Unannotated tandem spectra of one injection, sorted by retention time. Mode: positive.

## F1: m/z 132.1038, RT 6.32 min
(86.0975 m/z, 999);(88.0054 m/z, 393);(89.0031 m/z, 193);(97.0108 m/z, 145);
(98.0086 m/z, 99);(69.0708 m/z, 68);(115.9657 m/z, 61);(132.1035 m/z, 35)

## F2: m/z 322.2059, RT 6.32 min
(191.1092 m/z, 999);(151.0773 m/z, 320);(305.1783 m/z, 293);(135.0823 m/z, 138);
(163.0781 m/z, 47);(140.1067 m/z, 31)

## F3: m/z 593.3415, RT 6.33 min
(344.1766 m/z, 999);(593.3405 m/z, 948);(343.1694 m/z, 510);(180.1043 m/z, 398);
(285.1635 m/z, 341);(303.1737 m/z, 192);(211.1255 m/z, 144);(164.0730 m/z, 143);
(468.2548 m/z, 139);(225.1417 m/z, 122)

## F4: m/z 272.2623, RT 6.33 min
(254.2510 m/z, 999);(56.0505 m/z, 172);(55.0553 m/z, 137);(224.2404 m/z, 124);
(67.0552 m/z, 120);(236.2397 m/z, 102);(69.0709 m/z, 91);(81.0709 m/z, 86);
(57.0708 m/z, 73);(95.0867 m/z, 68)

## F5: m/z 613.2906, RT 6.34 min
(462.2730 m/z, 999);(126.0236 m/z, 756);(480.2839 m/z, 561);(498.2942 m/z, 388);
(337.2562 m/z, 343);(209.1352 m/z, 269);(319.2458 m/z, 188);(227.1463 m/z, 170);
(516.3054 m/z, 169);(159.1188 m/z, 144)

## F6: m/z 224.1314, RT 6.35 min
(224.1309 m/z, 999);(93.0711 m/z, 696);(165.0567 m/z, 399);(121.0663 m/z, 282);
(79.0553 m/z, 262);(91.0554 m/z, 193);(58.0661 m/z, 167);(113.9652 m/z, 102);
(119.0503 m/z, 82);(60.0818 m/z, 74)

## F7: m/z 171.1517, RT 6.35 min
(171.1515 m/z, 999);(72.0453 m/z, 973);(89.0721 m/z, 954);(83.0864 m/z, 226);
(55.0552 m/z, 177);(100.1134 m/z, 55)

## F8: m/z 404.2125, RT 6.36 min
(105.0713 m/z, 999);(121.0663 m/z, 425);(93.0711 m/z, 172);(69.0344 m/z, 116);
(111.0454 m/z, 52);(129.0565 m/z, 52);(83.0502 m/z, 47);(85.0295 m/z, 41);
(79.0551 m/z, 34);(267.1266 m/z, 33)

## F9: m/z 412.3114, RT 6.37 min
(412.3111 m/z, 999);(121.1027 m/z, 300);(67.0552 m/z, 222);(93.0710 m/z, 191);
(135.1187 m/z, 185);(81.0709 m/z, 183);(95.0866 m/z, 171);(85.0296 m/z, 154);
(60.0817 m/z, 136);(109.1027 m/z, 129)

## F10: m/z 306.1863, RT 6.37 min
(151.0774 m/z, 999);(306.1867 m/z, 523);(150.0692 m/z, 160);(191.1091 m/z, 134);
(288.1761 m/z, 123);(162.0697 m/z, 118);(123.0822 m/z, 105);(126.1057 m/z, 88);
(270.1642 m/z, 80);(95.0865 m/z, 46)

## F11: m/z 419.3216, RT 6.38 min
(71.0864 m/z, 999);(149.0252 m/z, 946);(57.0709 m/z, 558);(85.1023 m/z, 528);
(81.0708 m/z, 71);(303.0081 m/z, 57);(93.0710 m/z, 54);(167.0360 m/z, 48);
(55.0551 m/z, 45);(51.0802 m/z, 44)

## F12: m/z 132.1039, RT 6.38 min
(86.0975 m/z, 999);(88.0054 m/z, 295);(89.0031 m/z, 194);(97.0108 m/z, 107);
(98.0085 m/z, 65);(69.0708 m/z, 63);(115.9656 m/z, 54)

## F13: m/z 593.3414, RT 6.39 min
(344.1767 m/z, 999);(593.3398 m/z, 844);(343.1692 m/z, 531);(285.1637 m/z, 388);
(468.2536 m/z, 168);(164.0728 m/z, 165);(180.1044 m/z, 152);(271.1476 m/z, 138);
(136.0775 m/z, 132);(225.1418 m/z, 106)

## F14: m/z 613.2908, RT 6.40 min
(462.2726 m/z, 999);(126.0236 m/z, 718);(480.2833 m/z, 617);(498.2942 m/z, 470);
(337.2565 m/z, 344);(209.1353 m/z, 238);(227.1458 m/z, 168);(516.3035 m/z, 168);
(319.2458 m/z, 165);(208.0662 m/z, 133)

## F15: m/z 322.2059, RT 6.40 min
(191.1090 m/z, 999);(151.0775 m/z, 333);(305.1779 m/z, 198);(135.0829 m/z, 95);
(160.8225 m/z, 57);(117.0716 m/z, 55);(82.0564 m/z, 48)

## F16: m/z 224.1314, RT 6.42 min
(224.1309 m/z, 999);(93.0711 m/z, 712);(165.0567 m/z, 321);(79.0552 m/z, 237);
(121.0664 m/z, 231);(91.0554 m/z, 182);(58.0661 m/z, 150);(113.9654 m/z, 129);
(60.0817 m/z, 92);(141.9604 m/z, 82)

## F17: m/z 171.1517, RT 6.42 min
(72.0454 m/z, 999);(171.1514 m/z, 963);(89.0721 m/z, 865);(83.0866 m/z, 243);
(55.0552 m/z, 228);(100.1133 m/z, 55);(155.0752 m/z, 34);(68.9122 m/z, 31)

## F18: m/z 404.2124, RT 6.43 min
(105.0713 m/z, 999);(121.0665 m/z, 353);(93.0709 m/z, 218);(69.0344 m/z, 175);
(81.0709 m/z, 85);(85.0296 m/z, 77);(119.0506 m/z, 74);(95.0868 m/z, 71);
(83.0504 m/z, 56);(55.0553 m/z, 55)

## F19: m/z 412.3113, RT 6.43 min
(412.3105 m/z, 999);(121.1030 m/z, 259);(67.0552 m/z, 203);(95.0867 m/z, 183);
(69.0709 m/z, 180);(135.1187 m/z, 168);(81.0710 m/z, 164);(85.0294 m/z, 161);
(93.0712 m/z, 160);(109.1026 m/z, 153)

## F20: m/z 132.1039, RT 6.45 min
(86.0975 m/z, 999);(88.0054 m/z, 300);(89.0032 m/z, 177);(97.0109 m/z, 127);
(98.0085 m/z, 75);(69.0709 m/z, 53);(115.9654 m/z, 46)

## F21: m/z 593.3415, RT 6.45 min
(344.1764 m/z, 999);(593.3406 m/z, 921);(343.1689 m/z, 551);(285.1635 m/z, 297);
(211.1258 m/z, 155);(136.0774 m/z, 145);(468.2546 m/z, 144);(271.1462 m/z, 130);
(180.1043 m/z, 120);(164.0727 m/z, 117)

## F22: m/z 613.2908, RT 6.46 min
(462.2728 m/z, 999);(126.0236 m/z, 741);(480.2833 m/z, 554);(498.2951 m/z, 426);
(337.2568 m/z, 298);(209.1351 m/z, 221);(319.2455 m/z, 187);(227.1458 m/z, 178);
(516.3084 m/z, 162);(208.0662 m/z, 137)

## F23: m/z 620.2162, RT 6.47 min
(620.2157 m/z, 999);(561.2026 m/z, 309);(502.1886 m/z, 147);(487.1654 m/z, 81);
(501.1823 m/z, 67);(546.1808 m/z, 36);(532.7151 m/z, 36);(123.9712 m/z, 35);
(407.4593 m/z, 34);(438.9465 m/z, 33)

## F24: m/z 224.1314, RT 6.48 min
(224.1309 m/z, 999);(93.0711 m/z, 774);(165.0568 m/z, 356);(79.0552 m/z, 250);
(121.0665 m/z, 245);(91.0553 m/z, 224);(58.0661 m/z, 158);(113.9651 m/z, 113);
(119.0508 m/z, 91);(60.0818 m/z, 85)

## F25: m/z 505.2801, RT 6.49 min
(76.0226 m/z, 999);(162.0241 m/z, 932);(179.0508 m/z, 837);(91.0554 m/z, 506);
(116.0181 m/z, 433);(67.0553 m/z, 355);(117.0713 m/z, 318);(79.0552 m/z, 317);
(81.0710 m/z, 297);(93.0711 m/z, 293)

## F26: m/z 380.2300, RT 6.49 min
(151.0773 m/z, 999);(75.0273 m/z, 729);(230.1601 m/z, 480);(191.1091 m/z, 323);
(380.2314 m/z, 286);(69.0708 m/z, 218);(92.0540 m/z, 202);(123.0821 m/z, 134);
(271.1728 m/z, 127);(177.0933 m/z, 111)

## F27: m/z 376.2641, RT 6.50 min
(376.2638 m/z, 999);(57.0708 m/z, 431);(302.1899 m/z, 158);(209.1310 m/z, 117);
(292.2046 m/z, 75);(293.1895 m/z, 69);(275.1776 m/z, 64);(126.0566 m/z, 51);
(218.1316 m/z, 42);(125.0726 m/z, 34)

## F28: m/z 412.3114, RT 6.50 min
(412.3105 m/z, 999);(121.1028 m/z, 228);(85.0295 m/z, 215);(67.0551 m/z, 201);
(69.0709 m/z, 196);(81.0710 m/z, 192);(93.0711 m/z, 189);(109.1026 m/z, 147);
(79.0551 m/z, 146);(95.0868 m/z, 116)

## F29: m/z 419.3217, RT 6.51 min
(71.0865 m/z, 999);(149.0252 m/z, 772);(57.0709 m/z, 570);(85.1023 m/z, 519);
(376.2629 m/z, 119);(107.0867 m/z, 71);(121.0302 m/z, 61);(191.8036 m/z, 49);
(231.1828 m/z, 47);(189.1113 m/z, 46)

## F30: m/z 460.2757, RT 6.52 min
(119.0871 m/z, 999);(135.0823 m/z, 288);(107.0868 m/z, 170);(67.0553 m/z, 95);
(149.0981 m/z, 84);(95.0866 m/z, 83);(55.0551 m/z, 74);(81.0710 m/z, 69);
(91.0555 m/z, 69);(281.1417 m/z, 63)

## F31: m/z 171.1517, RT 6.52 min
(171.1515 m/z, 999);(72.0453 m/z, 943);(89.0720 m/z, 900);(83.0864 m/z, 310);
(55.0552 m/z, 217);(100.1133 m/z, 92);(88.0089 m/z, 32);(59.0320 m/z, 30)

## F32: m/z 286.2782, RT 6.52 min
(268.2666 m/z, 999);(56.0504 m/z, 168);(55.0552 m/z, 130);(69.0708 m/z, 110);
(238.2553 m/z, 108);(67.0551 m/z, 93);(95.0869 m/z, 88);(250.2564 m/z, 82);
(81.0709 m/z, 81);(93.0710 m/z, 64)

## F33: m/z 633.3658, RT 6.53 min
(633.3658 m/z, 999);(85.0295 m/z, 771);(60.0818 m/z, 171);(91.0555 m/z, 160);
(67.0551 m/z, 139);(130.0884 m/z, 139);(79.0551 m/z, 124);(105.0715 m/z, 122);
(81.0711 m/z, 122);(536.2557 m/z, 93)

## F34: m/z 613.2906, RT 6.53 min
(462.2729 m/z, 999);(126.0236 m/z, 704);(480.2838 m/z, 599);(498.2944 m/z, 408);
(337.2564 m/z, 308);(209.1353 m/z, 217);(516.3056 m/z, 178);(319.2458 m/z, 177);
(227.1462 m/z, 152);(199.1503 m/z, 125)

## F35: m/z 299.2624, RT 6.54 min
(69.0708 m/z, 999);(83.0866 m/z, 683);(55.0552 m/z, 677);(97.1025 m/z, 550);
(95.0868 m/z, 534);(81.0709 m/z, 506);(111.1182 m/z, 329);(263.2394 m/z, 327);
(67.0552 m/z, 325);(245.2293 m/z, 314)

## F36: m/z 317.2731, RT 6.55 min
(69.0708 m/z, 999);(83.0866 m/z, 790);(97.1024 m/z, 685);(55.0552 m/z, 612);
(263.2401 m/z, 596);(81.0709 m/z, 588);(95.0868 m/z, 532);(245.2293 m/z, 476);
(111.1183 m/z, 342);(67.0552 m/z, 312)

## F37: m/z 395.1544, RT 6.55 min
(107.0506 m/z, 999);(301.1108 m/z, 551);(195.0677 m/z, 345);(377.2674 m/z, 332);
(289.1108 m/z, 213);(177.0570 m/z, 174);(378.2709 m/z, 167);(153.0564 m/z, 164);
(183.0674 m/z, 121);(57.0709 m/z, 75)

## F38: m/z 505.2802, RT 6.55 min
(162.0240 m/z, 999);(76.0225 m/z, 928);(179.0508 m/z, 887);(91.0554 m/z, 547);
(116.0181 m/z, 468);(79.0553 m/z, 372);(105.0711 m/z, 355);(67.0552 m/z, 334);
(117.0715 m/z, 305);(95.0868 m/z, 297)

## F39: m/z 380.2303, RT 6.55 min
(151.0773 m/z, 999);(75.0273 m/z, 633);(230.1601 m/z, 434);(191.1088 m/z, 294);
(380.2306 m/z, 241);(92.0541 m/z, 206);(69.0710 m/z, 197);(95.0868 m/z, 127);
(271.1725 m/z, 124);(139.1135 m/z, 88)

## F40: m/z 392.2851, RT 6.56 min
(85.0295 m/z, 999);(392.2845 m/z, 348);(356.2704 m/z, 111);(310.2659 m/z, 108);
(145.1031 m/z, 93);(179.0364 m/z, 78);(374.2820 m/z, 77);(91.0556 m/z, 75);
(376.2657 m/z, 70);(105.0713 m/z, 68)

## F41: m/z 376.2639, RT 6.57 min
(376.2639 m/z, 999);(57.0709 m/z, 398);(302.1899 m/z, 164);(209.1306 m/z, 104);
(292.2042 m/z, 77);(275.1784 m/z, 65);(293.1899 m/z, 65);(125.0726 m/z, 34);
(126.0567 m/z, 27);(218.1310 m/z, 23)

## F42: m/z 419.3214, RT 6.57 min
(71.0865 m/z, 999);(149.0254 m/z, 892);(85.1023 m/z, 648);(57.0708 m/z, 537);
(127.1500 m/z, 83);(376.2677 m/z, 77);(149.0983 m/z, 74);(167.0356 m/z, 66);
(123.8512 m/z, 51);(295.7872 m/z, 50)

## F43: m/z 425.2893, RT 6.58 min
(151.0774 m/z, 999);(380.2299 m/z, 856);(75.0273 m/z, 729);(230.1609 m/z, 591);
(191.1093 m/z, 385);(69.0709 m/z, 248);(92.0539 m/z, 234);(111.1183 m/z, 146);
(95.0869 m/z, 134);(139.1136 m/z, 104)

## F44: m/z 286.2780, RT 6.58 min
(268.2668 m/z, 999);(56.0505 m/z, 163);(55.0552 m/z, 138);(67.0552 m/z, 126);
(238.2562 m/z, 118);(69.0709 m/z, 116);(250.2558 m/z, 90);(93.0711 m/z, 85);
(81.0709 m/z, 85);(57.0709 m/z, 72)

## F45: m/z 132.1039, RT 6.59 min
(86.0975 m/z, 999);(88.0053 m/z, 301);(89.0031 m/z, 185);(97.0109 m/z, 127);
(69.0708 m/z, 77);(98.0085 m/z, 72);(115.9655 m/z, 65)

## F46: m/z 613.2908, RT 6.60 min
(462.2727 m/z, 999);(126.0236 m/z, 749);(480.2834 m/z, 577);(498.2946 m/z, 407);
(337.2562 m/z, 350);(209.1349 m/z, 268);(319.2458 m/z, 221);(516.3049 m/z, 203);
(227.1460 m/z, 188);(159.1189 m/z, 150)

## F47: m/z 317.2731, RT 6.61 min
(69.0708 m/z, 999);(83.0866 m/z, 771);(97.1025 m/z, 723);(55.0552 m/z, 634);
(263.2400 m/z, 498);(95.0868 m/z, 498);(81.0710 m/z, 477);(245.2299 m/z, 347);
(67.0552 m/z, 307);(111.1182 m/z, 291)

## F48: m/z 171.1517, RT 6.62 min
(72.0454 m/z, 999);(89.0721 m/z, 870);(171.1514 m/z, 865);(83.0867 m/z, 281);
(55.0553 m/z, 260);(100.1133 m/z, 37)

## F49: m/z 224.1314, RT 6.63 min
(224.1308 m/z, 999);(93.0711 m/z, 667);(165.0568 m/z, 388);(121.0663 m/z, 247);
(79.0552 m/z, 232);(91.0554 m/z, 196);(113.9650 m/z, 166);(58.0661 m/z, 150);
(159.9712 m/z, 115);(60.0817 m/z, 92)

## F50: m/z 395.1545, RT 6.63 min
(107.0505 m/z, 999);(195.0676 m/z, 450);(301.1104 m/z, 436);(289.1117 m/z, 226);
(177.0559 m/z, 208);(153.0570 m/z, 193);(183.0674 m/z, 152);(149.0613 m/z, 66);
(207.0676 m/z, 59);(143.1385 m/z, 44)

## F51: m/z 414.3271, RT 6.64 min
(414.3260 m/z, 999);(95.0867 m/z, 506);(81.0709 m/z, 292);(67.0552 m/z, 235);
(109.1026 m/z, 223);(69.0708 m/z, 169);(123.1183 m/z, 135);(60.0818 m/z, 124);
(85.0293 m/z, 119);(97.1025 m/z, 107)

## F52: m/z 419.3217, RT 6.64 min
(71.0865 m/z, 999);(149.0253 m/z, 736);(85.1022 m/z, 513);(57.0708 m/z, 474);
(162.0235 m/z, 61);(127.1497 m/z, 58);(134.8359 m/z, 47);(194.9287 m/z, 46)

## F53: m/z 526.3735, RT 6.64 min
(142.0282 m/z, 999);(149.0980 m/z, 381);(81.0709 m/z, 204);(189.1299 m/z, 197);
(88.0405 m/z, 162);(95.0867 m/z, 156);(69.0708 m/z, 142);(341.3084 m/z, 131);
(93.0711 m/z, 130);(109.1026 m/z, 123)

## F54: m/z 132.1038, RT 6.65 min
(86.0975 m/z, 999);(88.0054 m/z, 376);(89.0031 m/z, 229);(97.0108 m/z, 158);
(98.0086 m/z, 97);(115.9658 m/z, 72);(69.0709 m/z, 62);(117.9611 m/z, 33)

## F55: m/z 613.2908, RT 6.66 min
(462.2729 m/z, 999);(126.0237 m/z, 638);(480.2837 m/z, 595);(498.2947 m/z, 420);
(337.2568 m/z, 341);(209.1352 m/z, 203);(319.2463 m/z, 190);(516.3051 m/z, 166);
(227.1463 m/z, 155);(159.1190 m/z, 152)

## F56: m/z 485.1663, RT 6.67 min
(391.1222 m/z, 999);(195.0313 m/z, 894);(177.0206 m/z, 817);(107.0506 m/z, 666);
(165.0204 m/z, 617);(379.1224 m/z, 587);(297.0794 m/z, 400);(109.0298 m/z, 370);
(285.0789 m/z, 244);(121.0666 m/z, 194)

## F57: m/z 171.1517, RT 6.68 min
(72.0453 m/z, 999);(89.0721 m/z, 970);(171.1513 m/z, 935);(83.0865 m/z, 339);
(55.0553 m/z, 214);(100.1133 m/z, 52);(128.0574 m/z, 35);(132.1522 m/z, 35)

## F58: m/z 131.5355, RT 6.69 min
(86.0975 m/z, 999);(88.0054 m/z, 475);(97.0108 m/z, 220);(115.9657 m/z, 85);
(69.0710 m/z, 60);(89.1166 m/z, 48);(78.9996 m/z, 45)

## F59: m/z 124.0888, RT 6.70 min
(124.0886 m/z, 999);(83.0615 m/z, 188);(107.0618 m/z, 60);(96.0456 m/z, 26);
(81.0457 m/z, 22)

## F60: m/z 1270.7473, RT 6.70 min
(109.1026 m/z, 999);(85.0295 m/z, 863);(95.0867 m/z, 731);(113.0976 m/z, 687);
(97.0296 m/z, 499);(67.0552 m/z, 426);(73.0294 m/z, 325);(145.0515 m/z, 298);
(407.3354 m/z, 293);(69.0344 m/z, 279)

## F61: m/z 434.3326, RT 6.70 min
(119.0872 m/z, 999);(120.0906 m/z, 619);(135.0823 m/z, 295);(107.0871 m/z, 259);
(136.0859 m/z, 168);(121.0939 m/z, 156);(108.0902 m/z, 127);(69.0345 m/z, 118);
(91.0553 m/z, 77);(137.0884 m/z, 68)

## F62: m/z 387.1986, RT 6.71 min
(175.0178 m/z, 999);(331.1345 m/z, 953);(83.0503 m/z, 251);(57.0709 m/z, 246);
(387.1974 m/z, 230);(71.0501 m/z, 190);(105.0712 m/z, 127);(275.0711 m/z, 113);
(231.0808 m/z, 84);(101.0608 m/z, 60)

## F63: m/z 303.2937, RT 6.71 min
(95.0868 m/z, 999);(81.0710 m/z, 859);(69.0709 m/z, 578);(97.1025 m/z, 569);
(83.0866 m/z, 519);(109.1027 m/z, 497);(67.0552 m/z, 486);(55.0552 m/z, 484);
(123.1185 m/z, 287);(111.1184 m/z, 285)

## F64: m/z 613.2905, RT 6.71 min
(462.2729 m/z, 999);(126.0236 m/z, 668);(480.2838 m/z, 545);(498.2941 m/z, 378);
(337.2564 m/z, 336);(319.2463 m/z, 191);(209.1349 m/z, 180);(516.3054 m/z, 144);
(199.1506 m/z, 138);(208.0662 m/z, 132)

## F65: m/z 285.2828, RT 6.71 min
(95.0867 m/z, 999);(81.0709 m/z, 961);(69.0708 m/z, 679);(97.1024 m/z, 604);
(83.0866 m/z, 602);(109.1026 m/z, 585);(67.0552 m/z, 560);(55.0552 m/z, 533);
(111.1183 m/z, 294);(123.1184 m/z, 261)

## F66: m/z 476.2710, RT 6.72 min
(133.0667 m/z, 999);(119.0871 m/z, 630);(297.1383 m/z, 232);(135.0822 m/z, 200);
(107.0869 m/z, 171);(279.1281 m/z, 106);(105.0714 m/z, 82);(69.0345 m/z, 72);
(91.0554 m/z, 67);(151.0776 m/z, 59)

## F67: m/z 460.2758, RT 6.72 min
(119.0872 m/z, 999);(135.0822 m/z, 207);(107.0869 m/z, 131);(415.2161 m/z, 75);
(69.0345 m/z, 46)

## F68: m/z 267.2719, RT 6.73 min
(95.0867 m/z, 999);(81.0709 m/z, 850);(69.0709 m/z, 571);(67.0552 m/z, 568);
(97.1025 m/z, 555);(109.1026 m/z, 510);(83.0865 m/z, 486);(55.0552 m/z, 438);
(123.1183 m/z, 256);(57.0709 m/z, 235)

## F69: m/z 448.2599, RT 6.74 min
(133.0666 m/z, 999);(91.0554 m/z, 606);(122.0287 m/z, 602);(79.0553 m/z, 458);
(67.0552 m/z, 406);(117.0714 m/z, 376);(105.0713 m/z, 335);(131.0874 m/z, 297);
(69.0345 m/z, 297);(81.0709 m/z, 274)

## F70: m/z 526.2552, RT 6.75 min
(197.0834 m/z, 999);(149.0980 m/z, 161);(81.0709 m/z, 154);(126.0235 m/z, 140);
(95.0869 m/z, 118);(154.0644 m/z, 116);(189.1298 m/z, 96);(151.0775 m/z, 94);
(169.0884 m/z, 85);(123.1186 m/z, 84)

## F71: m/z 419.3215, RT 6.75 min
(71.0865 m/z, 999);(149.0253 m/z, 822);(57.0709 m/z, 493);(85.1023 m/z, 482);
(127.1498 m/z, 119);(81.0710 m/z, 62)

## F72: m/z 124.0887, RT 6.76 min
(124.0886 m/z, 999);(83.0614 m/z, 147);(107.0618 m/z, 27);(96.0457 m/z, 20);
(112.0404 m/z, 17);(93.0212 m/z, 13)

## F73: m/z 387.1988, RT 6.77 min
(175.0177 m/z, 999);(331.1347 m/z, 985);(387.1971 m/z, 282);(83.0502 m/z, 196);
(57.0709 m/z, 190);(105.0714 m/z, 166);(71.0501 m/z, 159);(275.0713 m/z, 111);
(231.0810 m/z, 73);(55.0552 m/z, 68)

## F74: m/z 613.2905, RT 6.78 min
(462.2729 m/z, 999);(126.0236 m/z, 771);(480.2831 m/z, 548);(498.2945 m/z, 453);
(337.2565 m/z, 384);(209.1350 m/z, 259);(227.1462 m/z, 194);(319.2459 m/z, 192);
(516.3068 m/z, 176);(159.1187 m/z, 173)

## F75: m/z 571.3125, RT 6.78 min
(197.0835 m/z, 999);(81.0708 m/z, 130);(95.0866 m/z, 120);(126.0237 m/z, 113);
(169.0890 m/z, 78);(107.0871 m/z, 75);(551.5433 m/z, 74);(93.0714 m/z, 74);
(271.3159 m/z, 72);(142.0279 m/z, 69)

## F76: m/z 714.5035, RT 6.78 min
(282.2824 m/z, 999);(300.2933 m/z, 150);(252.2711 m/z, 111);(67.0551 m/z, 102);
(119.0870 m/z, 97);(264.2711 m/z, 88);(81.0708 m/z, 83);(83.0866 m/z, 76);
(69.0709 m/z, 69);(55.0553 m/z, 65)

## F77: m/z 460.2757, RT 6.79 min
(119.0871 m/z, 999);(135.0821 m/z, 184);(107.0869 m/z, 125);(415.2160 m/z, 75);
(69.0344 m/z, 46);(281.1417 m/z, 39)

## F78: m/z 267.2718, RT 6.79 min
(95.0868 m/z, 999);(81.0709 m/z, 926);(67.0553 m/z, 691);(109.1027 m/z, 682);
(97.1026 m/z, 589);(55.0552 m/z, 528);(83.0865 m/z, 474);(69.0709 m/z, 423);
(123.1184 m/z, 293);(57.0709 m/z, 290)

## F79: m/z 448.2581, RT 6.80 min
(122.0286 m/z, 999);(91.0554 m/z, 863);(133.0666 m/z, 659);(79.0552 m/z, 580);
(105.0712 m/z, 522);(93.0711 m/z, 515);(117.0714 m/z, 503);(67.0552 m/z, 480);
(131.0872 m/z, 437);(129.0716 m/z, 387)

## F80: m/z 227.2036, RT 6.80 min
(109.1026 m/z, 999);(69.0708 m/z, 919);(95.0867 m/z, 913);(151.1502 m/z, 651);
(191.1819 m/z, 624);(121.1025 m/z, 495);(149.1343 m/z, 404);(107.0869 m/z, 390);
(123.1184 m/z, 388);(135.1185 m/z, 381)

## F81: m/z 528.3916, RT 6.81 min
(142.0284 m/z, 999);(197.0833 m/z, 243);(81.0709 m/z, 110);(95.0870 m/z, 60);
(198.0874 m/z, 60);(99.0823 m/z, 56);(151.0766 m/z, 54);(149.0988 m/z, 53);
(109.1027 m/z, 52);(199.0901 m/z, 51)

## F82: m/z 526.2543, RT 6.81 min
(197.0835 m/z, 999);(149.0983 m/z, 199);(81.0710 m/z, 147);(95.0866 m/z, 112);
(151.0774 m/z, 107);(154.0646 m/z, 106);(126.0237 m/z, 103);(107.0869 m/z, 85);
(123.1182 m/z, 82);(189.1292 m/z, 77)

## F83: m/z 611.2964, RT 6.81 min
(611.2936 m/z, 999);(478.2671 m/z, 117);(126.0236 m/z, 103);(81.0709 m/z, 64);
(479.2526 m/z, 60);(552.2802 m/z, 58);(335.2391 m/z, 54);(183.1210 m/z, 42);
(207.1571 m/z, 42);(180.1019 m/z, 40)

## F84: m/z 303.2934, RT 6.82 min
(95.0868 m/z, 999);(81.0709 m/z, 846);(97.1025 m/z, 632);(69.0708 m/z, 616);
(83.0866 m/z, 592);(109.1026 m/z, 541);(67.0552 m/z, 506);(55.0552 m/z, 498);
(111.1183 m/z, 267);(123.1184 m/z, 244)

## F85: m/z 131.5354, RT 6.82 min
(86.0975 m/z, 999);(88.0054 m/z, 639);(97.0108 m/z, 284);(115.9657 m/z, 103);
(69.0707 m/z, 65);(78.9999 m/z, 43);(89.1166 m/z, 37)

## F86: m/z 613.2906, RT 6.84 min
(462.2727 m/z, 999);(480.2836 m/z, 602);(126.0236 m/z, 593);(498.2946 m/z, 416);
(337.2567 m/z, 290);(227.1460 m/z, 195);(516.3047 m/z, 183);(209.1354 m/z, 172);
(319.2458 m/z, 151);(159.1185 m/z, 115)

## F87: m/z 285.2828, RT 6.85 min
(95.0868 m/z, 999);(81.0709 m/z, 943);(69.0708 m/z, 618);(67.0552 m/z, 595);
(83.0865 m/z, 591);(97.1024 m/z, 582);(109.1026 m/z, 579);(55.0552 m/z, 465);
(123.1184 m/z, 327);(111.1181 m/z, 241)

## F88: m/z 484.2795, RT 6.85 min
(151.0773 m/z, 999);(126.0236 m/z, 315);(191.1091 m/z, 217);(359.2620 m/z, 111);
(123.0821 m/z, 109);(95.0868 m/z, 102);(175.1140 m/z, 67);(69.0710 m/z, 53);
(346.2085 m/z, 52);(205.1247 m/z, 48)

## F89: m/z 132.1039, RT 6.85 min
(86.0975 m/z, 999);(88.0053 m/z, 425);(89.0031 m/z, 247);(97.0107 m/z, 144);
(98.0086 m/z, 98);(115.9658 m/z, 78);(69.0708 m/z, 65);(117.9612 m/z, 47)

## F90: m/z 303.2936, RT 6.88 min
(60.0454 m/z, 999);(95.0868 m/z, 619);(81.0709 m/z, 501);(285.3018 m/z, 500);
(69.0708 m/z, 406);(67.0552 m/z, 405);(55.0552 m/z, 379);(97.1025 m/z, 365);
(109.1026 m/z, 358);(83.0865 m/z, 340)

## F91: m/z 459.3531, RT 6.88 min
(119.0872 m/z, 999);(165.0932 m/z, 559);(149.0977 m/z, 371);(81.0708 m/z, 225);
(135.0823 m/z, 220);(107.0870 m/z, 198);(95.0867 m/z, 147);(69.0709 m/z, 130);
(109.1024 m/z, 110);(55.0552 m/z, 82)

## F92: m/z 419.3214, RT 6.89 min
(71.0865 m/z, 999);(149.0254 m/z, 749);(85.1022 m/z, 575);(57.0709 m/z, 511);
(127.1498 m/z, 91);(68.0393 m/z, 48)

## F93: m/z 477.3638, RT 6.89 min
(165.0933 m/z, 999);(81.0709 m/z, 292);(95.0867 m/z, 244);(149.0984 m/z, 179);
(69.0708 m/z, 152);(109.1026 m/z, 150);(205.1248 m/z, 136);(107.0869 m/z, 123);
(121.1028 m/z, 106);(93.0710 m/z, 105)

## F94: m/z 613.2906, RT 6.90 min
(462.2729 m/z, 999);(126.0236 m/z, 907);(480.2838 m/z, 658);(498.2942 m/z, 461);
(337.2562 m/z, 384);(209.1350 m/z, 294);(319.2459 m/z, 255);(227.1459 m/z, 225);
(208.0665 m/z, 196);(199.1509 m/z, 173)

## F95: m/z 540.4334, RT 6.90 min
(165.0932 m/z, 999);(441.3416 m/z, 329);(149.0980 m/z, 286);(95.0868 m/z, 216);
(81.0709 m/z, 215);(205.1245 m/z, 195);(109.1027 m/z, 150);(423.3322 m/z, 144);
(93.0711 m/z, 139);(107.0868 m/z, 107)

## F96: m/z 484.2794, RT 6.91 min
(151.0773 m/z, 999);(126.0236 m/z, 356);(191.1090 m/z, 207);(359.2619 m/z, 116);
(123.0821 m/z, 94);(95.0867 m/z, 86);(175.1140 m/z, 85);(346.2098 m/z, 61);
(484.2768 m/z, 51);(177.0931 m/z, 46)

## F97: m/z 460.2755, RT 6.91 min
(119.0871 m/z, 999);(135.0822 m/z, 226);(107.0869 m/z, 155);(69.0345 m/z, 59);
(415.2170 m/z, 50);(165.0928 m/z, 31);(281.1411 m/z, 30)

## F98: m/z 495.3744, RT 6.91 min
(165.0932 m/z, 999);(81.0709 m/z, 237);(441.3425 m/z, 207);(95.0866 m/z, 183);
(109.1027 m/z, 180);(205.1245 m/z, 159);(69.0709 m/z, 123);(149.0981 m/z, 108);
(67.0552 m/z, 92);(93.0713 m/z, 89)

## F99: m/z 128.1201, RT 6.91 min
(111.0932 m/z, 999);(70.0661 m/z, 323);(85.0771 m/z, 217);(128.1199 m/z, 125);
(82.0660 m/z, 52);(86.0612 m/z, 49);(58.0661 m/z, 40);(59.0613 m/z, 35);
(100.0771 m/z, 33)

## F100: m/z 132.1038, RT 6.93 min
(86.0975 m/z, 999);(88.0054 m/z, 385);(89.0031 m/z, 203);(97.0108 m/z, 165);
(98.0087 m/z, 88);(115.9655 m/z, 72);(69.0708 m/z, 59);(117.9611 m/z, 31)

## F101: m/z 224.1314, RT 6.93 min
(224.1309 m/z, 999);(93.0711 m/z, 683);(165.0568 m/z, 341);(113.9652 m/z, 272);
(121.0665 m/z, 227);(91.0554 m/z, 199);(79.0552 m/z, 195);(159.9712 m/z, 184);
(141.9605 m/z, 137);(58.0661 m/z, 117)

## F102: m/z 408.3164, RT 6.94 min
(355.2674 m/z, 999);(373.2780 m/z, 526);(337.2567 m/z, 307);(408.3144 m/z, 160);
(81.0711 m/z, 112);(107.0869 m/z, 107);(105.0712 m/z, 106);(159.1189 m/z, 105);
(213.1662 m/z, 96);(93.0711 m/z, 94)

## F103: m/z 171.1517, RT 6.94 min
(171.1514 m/z, 999);(72.0454 m/z, 979);(89.0721 m/z, 936);(83.0865 m/z, 282);
(55.0552 m/z, 199);(100.1133 m/z, 75)

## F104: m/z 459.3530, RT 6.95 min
(119.0871 m/z, 999);(165.0932 m/z, 733);(149.0982 m/z, 438);(107.0870 m/z, 216);
(135.0818 m/z, 194);(81.0709 m/z, 184);(95.0868 m/z, 128);(67.0553 m/z, 128);
(137.0982 m/z, 104);(205.1251 m/z, 103)

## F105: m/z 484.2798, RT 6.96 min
(151.0774 m/z, 999);(126.0237 m/z, 372);(191.1091 m/z, 234);(359.2631 m/z, 110);
(95.0868 m/z, 107);(123.0821 m/z, 105);(175.1139 m/z, 84);(346.2092 m/z, 68);
(205.1255 m/z, 63);(177.0931 m/z, 59)

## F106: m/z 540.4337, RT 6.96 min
(165.0932 m/z, 999);(441.3426 m/z, 507);(149.0979 m/z, 262);(81.0710 m/z, 214);
(205.1257 m/z, 204);(95.0870 m/z, 194);(109.1026 m/z, 157);(423.3319 m/z, 151);
(69.0709 m/z, 116);(93.0711 m/z, 110)

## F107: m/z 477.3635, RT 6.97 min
(165.0932 m/z, 999);(81.0709 m/z, 213);(109.1025 m/z, 171);(95.0866 m/z, 162);
(149.0984 m/z, 150);(205.1248 m/z, 102);(441.3405 m/z, 97);(107.0870 m/z, 96);
(83.0866 m/z, 87);(67.0552 m/z, 86)

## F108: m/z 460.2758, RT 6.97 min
(119.0872 m/z, 999);(135.0822 m/z, 229);(107.0870 m/z, 155);(69.0345 m/z, 59);
(415.2165 m/z, 46);(91.0554 m/z, 38);(281.1422 m/z, 35);(165.0933 m/z, 30)

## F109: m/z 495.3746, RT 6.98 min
(165.0932 m/z, 999);(81.0708 m/z, 251);(95.0869 m/z, 156);(109.1028 m/z, 151);
(205.1247 m/z, 150);(441.3409 m/z, 118);(121.1028 m/z, 108);(137.0976 m/z, 91);
(203.1096 m/z, 88);(149.0982 m/z, 86)

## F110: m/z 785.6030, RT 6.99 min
(357.2833 m/z, 999);(81.0710 m/z, 150);(95.0868 m/z, 137);(107.0869 m/z, 137);
(147.1184 m/z, 116);(135.1182 m/z, 110);(121.1028 m/z, 102);(339.2719 m/z, 101);
(133.1030 m/z, 88);(109.1027 m/z, 85)

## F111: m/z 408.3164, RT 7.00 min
(355.2674 m/z, 999);(373.2777 m/z, 468);(337.2566 m/z, 311);(408.3148 m/z, 141);
(107.0872 m/z, 126);(159.1191 m/z, 110);(119.0872 m/z, 109);(81.0708 m/z, 108);
(133.1029 m/z, 106);(93.0711 m/z, 102)

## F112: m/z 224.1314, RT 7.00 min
(224.1310 m/z, 999);(93.0711 m/z, 771);(165.0568 m/z, 403);(113.9652 m/z, 254);
(121.0664 m/z, 233);(79.0552 m/z, 224);(91.0555 m/z, 206);(58.0661 m/z, 169);
(159.9711 m/z, 165);(141.9603 m/z, 100)

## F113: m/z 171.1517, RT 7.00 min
(72.0453 m/z, 999);(89.0720 m/z, 826);(171.1513 m/z, 825);(83.0865 m/z, 224);
(55.0552 m/z, 218);(100.1134 m/z, 37);(142.1494 m/z, 31);(91.0153 m/z, 30)

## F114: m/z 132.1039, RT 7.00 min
(86.0975 m/z, 999);(88.0054 m/z, 451);(89.0031 m/z, 277);(97.0108 m/z, 202);
(98.0085 m/z, 101);(115.9656 m/z, 66);(69.0709 m/z, 63);(117.9612 m/z, 43)

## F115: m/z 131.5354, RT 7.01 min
(86.0975 m/z, 999);(88.0054 m/z, 574);(97.0108 m/z, 308);(115.9657 m/z, 88);
(69.0707 m/z, 61);(78.9999 m/z, 36);(89.1166 m/z, 36)

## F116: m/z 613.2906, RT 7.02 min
(462.2730 m/z, 999);(126.0236 m/z, 890);(480.2847 m/z, 624);(498.2940 m/z, 445);
(337.2568 m/z, 334);(209.1350 m/z, 254);(319.2463 m/z, 245);(516.3044 m/z, 225);
(227.1460 m/z, 194);(208.0663 m/z, 173)

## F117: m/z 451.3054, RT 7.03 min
(179.0509 m/z, 999);(76.0226 m/z, 877);(81.0710 m/z, 877);(162.0243 m/z, 668);
(95.0867 m/z, 339);(109.1026 m/z, 298);(121.1030 m/z, 253);(93.0712 m/z, 248);
(116.0181 m/z, 235);(67.0552 m/z, 227)

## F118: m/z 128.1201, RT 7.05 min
(111.0932 m/z, 999);(70.0661 m/z, 637);(85.0772 m/z, 165);(86.0611 m/z, 100);
(128.1199 m/z, 93);(58.0661 m/z, 89);(82.0662 m/z, 69);(59.0614 m/z, 58);
(68.0504 m/z, 46)

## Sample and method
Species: Mus musculus
MS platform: Q Exactive
Project: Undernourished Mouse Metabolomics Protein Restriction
